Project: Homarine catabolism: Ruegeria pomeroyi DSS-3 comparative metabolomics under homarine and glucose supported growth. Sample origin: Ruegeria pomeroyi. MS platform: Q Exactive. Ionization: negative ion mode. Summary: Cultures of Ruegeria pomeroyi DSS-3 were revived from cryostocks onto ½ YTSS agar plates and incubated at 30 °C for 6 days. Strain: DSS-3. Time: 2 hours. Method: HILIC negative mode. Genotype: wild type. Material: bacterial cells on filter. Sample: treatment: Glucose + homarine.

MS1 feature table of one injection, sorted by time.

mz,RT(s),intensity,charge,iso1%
61.0024,1419,1.3e5,-,-
141.0004,1420,1.0e5,-,-
137.0709,1420,7.7e4,-,-
214.0814,1421,1.2e5,-,-
61.0175,1421,7.9e4,-,-
101.0344,1423,2.5e5,-,-
183.0669,1423,6.0e4,-,-
293.1759,1423,5.9e4,-,-
137.0457,1424,2.8e5,-,-
120.0272,1424,8.1e4,-,-
243.0999,1424,5.8e4,-,-
176.0821,1425,1.1e5,-,-
176.0650,1425,1.1e5,-,-
175.0253,1425,9.0e4,-,-
145.0397,1425,8.3e4,-,-
84.0442,1425,6.9e4,-,-
123.0664,1425,5.8e4,-,-
162.0775,1426,1.3e5,-,-
215.0569,1426,1.0e5,-,-
234.0993,1426,7.1e4,-,-
111.0381,1426,6.6e4,-,-
225.0624,1426,6.1e4,-,-
111.0287,1426,4.9e4,-,-
160.0619,1427,1.4e5,-,-
191.0932,1427,1.2e5,-,-
231.0884,1427,9.2e4,-,-
181.0360,1427,8.8e4,-,-
241.0840,1427,7.4e4,-,-
247.0836,1427,6.4e4,-,-
242.0682,1427,6.2e4,-,-
124.0027,1428,1.3e5,-,-
163.0698,1428,7.1e4,-,-
216.0523,1428,6.2e4,-,-
107.0603,1428,5.8e4,-,-
112.9980,1429,2.6e5,-,-
61.0165,1429,1.6e5,-,-
84.0206,1429,8.2e4,-,-
185.0824,1429,7.6e4,-,-
64.0054,1429,6.3e4,-,-
123.9581,1429,5.8e4,-,-
108.0321,1429,4.8e4,-,-
99.0551,1430,1.6e5,-,-
108.0384,1430,1.4e5,-,-
226.0730,1430,1.3e5,-,-
157.0110,1430,9.1e4,-,-
258.0998,1430,8.8e4,-,-
136.0393,1430,7.8e4,-,-
110.0368,1430,7.7e4,-,-
256.8902,1430,7.6e4,-,-
251.0784,1430,6.0e4,-,-
204.0886,1430,1.2e5,-,-
195.0881,1430,1.2e5,-,-
211.0623,1430,6.2e4,-,-
115.0752,1431,2.6e5,-,-
92.0493,1431,1.7e5,-,-
234.0630,1431,6.5e4,-,-
202.0615,1431,6.2e4,-,-
123.0300,1432,2.0e5,-,-
106.0159,1432,1.2e5,-,-
186.0665,1432,7.6e4,-,-
146.0456,1432,6.0e4,-,-
208.0836,1432,5.5e4,-,-
278.0895,1433,6.1e4,-,-
61.0165,1434,3.2e5,-,-
94.0398,1434,1.6e5,-,-
250.0945,1434,9.7e4,-,-
81.0082,1434,9.0e4,-,-
135.0427,1434,7.9e4,-,-
95.0602,1435,9.4e4,-,-
149.0823,1435,7.4e4,-,-
235.0834,1436,1.6e5,-,-
146.0543,1436,1.1e5,-,-
262.0946,1436,9.0e4,-,-
130.0499,1436,8.2e4,-,-
119.0477,1436,7.4e4,-,-
123.0382,1437,2.2e5,-,-
174.0301,1437,1.2e5,-,-
122.0712,1437,1.0e5,-,-
137.0710,1437,8.5e4,-,-
64.0180,1437,8.3e4,-,-
123.0665,1437,8.2e4,-,-
245.0790,1437,7.6e4,-,-
169.0512,1437,7.1e4,-,-
224.0674,1437,6.9e4,-,-
239.0783,1437,6.8e4,-,-
61.0007,1438,3.6e5,-,-
124.0140,1438,2.4e5,-,-
244.0837,1438,1.3e5,-,-
216.0524,1438,9.6e4,-,-
226.8056,1438,9.5e4,-,-
64.0054,1439,7.4e4,-,-
155.0089,1439,7.3e4,-,-
136.9982,1439,5.8e4,-,-
116.0341,1440,2.9e5,-,-
258.0998,1440,8.0e4,-,-
115.0218,1440,6.7e4,-,-
121.0283,1441,1.2e5,-,-
106.0159,1441,1.2e5,-,-
131.0447,1441,1.1e5,-,-
143.0353,1441,9.7e4,-,-
181.0611,1441,9.0e4,-,-
113.0232,1441,8.6e4,-,-
107.0113,1441,7.8e4,-,-
127.0389,1441,6.2e4,-,-
135.0553,1442,3.5e5,-,-
151.0615,1442,3.0e5,-,-
136.0141,1442,2.3e5,-,-
144.0193,1442,1.3e5,-,-
246.0994,1442,1.3e5,-,-
61.0086,1442,1.1e5,-,-
162.0411,1442,9.1e4,-,-
136.0393,1442,7.1e4,-,-
205.0361,1442,6.3e4,-,-
174.0496,1442,5.3e4,-,-
135.0665,1443,1.7e5,-,-
142.0400,1443,1.5e5,-,-
233.0677,1443,1.3e5,-,-
185.0461,1443,1.3e5,-,-
184.0620,1443,1.2e5,-,-
84.0442,1443,1.0e5,-,-
70.0286,1443,8.1e4,-,-
215.0680,1443,8.1e4,-,-
183.0515,1443,7.9e4,-,-
167.0646,1443,7.9e4,-,-
117.0293,1444,1.1e5,-,-
151.0696,1444,9.4e4,-,-
152.0819,1444,9.1e4,-,-
178.0727,1444,8.9e4,-,-
194.0677,1444,6.2e4,-,-
115.0752,1444,2.5e5,-,-
79.0289,1444,2.4e5,-,-
213.0734,1444,1.2e5,-,-
260.0789,1444,1.1e5,-,-
223.0467,1444,7.8e4,-,-
211.0830,1444,6.5e4,-,-
77.0132,1445,1.3e5,-,-
80.0129,1445,1.2e5,-,-
142.0499,1445,9.9e4,-,-
61.0035,1445,8.0e4,-,-
237.0626,1445,6.9e4,-,-
266.0894,1445,6.7e4,-,-
61.0359,1446,1.3e5,-,-
157.0112,1446,8.7e4,-,-
61.0088,1447,1.5e5,-,-
64.0180,1447,1.1e5,-,-
125.0538,1447,1.1e5,-,-
193.0360,1447,8.3e4,-,-
98.0428,1447,7.6e4,-,-
123.0300,1449,2.0e5,-,-
101.9820,1449,1.0e5,-,-
136.0393,1449,1.0e5,-,-
222.0630,1449,9.0e4,-,-
154.9464,1449,7.9e4,-,-
78.9578,1449,7.8e4,-,-
188.0652,1449,5.8e4,-,-
137.0457,1450,3.5e5,-,-
136.0141,1450,2.4e5,-,-
159.0303,1450,2.2e5,-,-
115.0290,1450,1.2e5,-,-
164.0569,1450,9.2e4,-,-
276.0736,1450,8.6e4,-,-
264.0738,1450,8.4e4,-,-
328.9250,1450,7.5e4,-,-
143.0703,1450,7.4e4,-,-
201.0412,1450,6.8e4,-,-
156.0769,1450,6.2e4,-,-
106.0160,1451,1.6e5,-,-
164.0650,1451,1.3e5,-,-
156.0294,1451,8.1e4,-,-
122.0712,1451,7.1e4,-,-
61.0264,1451,6.8e4,-,-
181.0610,1452,1.2e5,-,-
204.0772,1452,8.0e4,-,-
143.0353,1452,7.9e4,-,-
141.0489,1452,7.0e4,-,-
146.0453,1453,8.8e4,-,-
181.0360,1453,8.7e4,-,-
227.0779,1453,8.2e4,-,-
75.0268,1453,7.8e4,-,-
73.0395,1453,7.6e4,-,-
130.0498,1453,7.3e4,-,-
67.0006,1453,6.9e4,-,-
145.0136,1453,4.2e4,-,-
80.0129,1454,1.4e5,-,-
61.0087,1455,1.1e5,-,-
156.9075,1455,8.1e4,-,-
90.0184,1456,2.0e5,-,-
226.8010,1456,8.3e4,-,-
123.0076,1456,7.2e4,-,-
256.0838,1456,6.4e4,-,-
123.0300,1457,2.0e5,-,-
124.0222,1457,1.1e5,-,-
228.0696,1457,8.8e4,-,-
112.0504,1459,2.2e5,-,-
63.9611,1459,7.8e4,-,-
152.0819,1459,6.3e4,-,-
226.0477,1459,5.2e4,-,-
195.0517,1459,1.9e5,-,-
61.0164,1459,1.7e5,-,-
202.0615,1459,7.5e4,-,-
